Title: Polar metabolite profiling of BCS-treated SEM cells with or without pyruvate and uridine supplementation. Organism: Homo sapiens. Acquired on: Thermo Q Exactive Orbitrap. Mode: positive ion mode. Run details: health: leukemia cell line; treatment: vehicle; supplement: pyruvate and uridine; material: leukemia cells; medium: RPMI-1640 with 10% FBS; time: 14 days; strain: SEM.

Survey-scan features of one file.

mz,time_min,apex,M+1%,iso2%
130.044,9.13,1.5e6,-,-
377.085,9.13,1.0e6,-,-
101.071,9.15,3.7e6,4,-
394.076,9.15,1.1e6,-,-
136.061,9.15,6.1e5,-,-
232.081,9.17,8.8e5,14,-
130.011,9.17,6.5e5,-,-
84.044,9.20,1.3e7,4,-
171.076,9.20,4.9e6,10,-
209.076,9.20,7.7e5,-,-
130.050,9.22,3.0e8,0,1
147.076,9.22,2.5e8,6,1
131.053,9.22,1.6e7,2,-
101.071,9.22,4.1e6,4,-
148.073,9.22,1.9e6,6,-
84.044,9.25,1.2e7,4,-
664.112,9.25,8.8e6,24,5
116.034,9.25,1.3e6,-,-
332.560,9.25,1.1e6,38,-
123.055,9.25,8.4e5,-,-
102.127,9.27,1.0e6,-,-
233.076,9.27,6.9e5,-,-
848.124,9.27,6.7e5,36,-
74.023,9.30,1.3e6,-,-
133.060,9.32,1.3e8,0,1
87.055,9.32,1.0e7,3,-
116.034,9.32,5.8e6,4,-
134.064,9.32,5.8e6,15,-
493.109,9.32,2.1e6,20,-
90.055,9.32,2.0e6,5,-
134.057,9.32,1.0e6,-,-
88.039,9.35,1.3e6,-,-
284.028,9.35,9.6e5,23,-
263.086,9.35,9.3e5,11,-
90.055,9.37,3.5e6,3,-
347.070,9.37,2.1e6,13,-
375.038,9.37,7.8e5,-,-
329.060,9.37,7.4e5,-,-
743.084,9.37,6.1e5,38,-
383.037,9.40,8.5e6,13,3
382.041,9.40,2.0e6,-,-
191.066,9.40,1.9e6,9,-
257.076,9.40,1.5e6,11,-
399.010,9.40,1.3e6,-,-
276.997,9.40,1.1e6,-,-
86.060,9.40,9.1e5,-,-
239.066,9.40,5.8e5,-,-
190.071,9.40,5.8e5,-,-
224.076,9.42,7.3e5,-,-
104.070,9.44,8.3e6,4,-
106.050,9.44,6.6e6,4,-
156.076,9.44,3.4e6,-,-
162.076,9.44,1.9e6,7,-
87.044,9.44,1.5e6,-,-
110.057,9.44,1.3e6,-,-
88.112,9.44,1.3e6,-,-
361.181,9.47,6.9e5,16,-
508.108,9.47,6.1e5,23,-
118.086,9.49,2.7e6,-,-
84.044,9.52,8.0e6,-,-
74.096,9.52,1.8e6,-,-
76.039,9.54,7.8e5,-,-
355.066,9.57,1.5e6,13,5
148.060,9.59,1.8e8,6,1
130.050,9.59,8.4e7,0,1
84.044,9.59,1.2e7,4,-
102.055,9.59,9.0e6,5,-
154.074,9.59,5.8e6,-,-
131.053,9.59,4.1e6,3,-
131.118,9.59,3.6e6,7,-
171.076,9.59,1.7e6,7,-
136.063,9.59,1.6e6,-,-
131.034,9.59,8.0e5,-,-
149.057,9.59,6.4e5,-,-
238.044,9.59,5.9e5,-,-
216.062,9.62,2.2e6,-,-
74.096,9.62,2.0e6,-,-
114.091,9.62,1.5e6,-,-
88.075,9.62,8.2e5,-,-
170.042,9.62,6.8e5,-,-
185.070,9.64,6.1e5,-,-
131.118,9.67,2.9e6,9,-
136.064,9.67,7.8e5,-,-
340.026,9.67,5.5e5,-,-
399.142,9.69,6.4e6,16,4
156.042,9.69,1.1e6,-,-
130.159,9.69,7.0e5,14,-
184.064,9.72,2.6e6,-,-
339.106,9.72,2.5e6,11,-
206.055,9.72,2.5e6,6,-
184.066,9.72,2.5e6,-,-
159.076,9.72,8.5e5,-,-
184.140,9.72,6.7e5,-,-
184.008,9.72,6.0e5,-,-
367.137,9.74,4.3e7,11,2
427.103,9.74,1.8e6,12,-
389.119,9.74,8.8e5,-,-
395.158,9.74,7.3e5,20,-
184.073,9.77,3.5e8,6,1
134.044,9.77,1.9e6,-,-
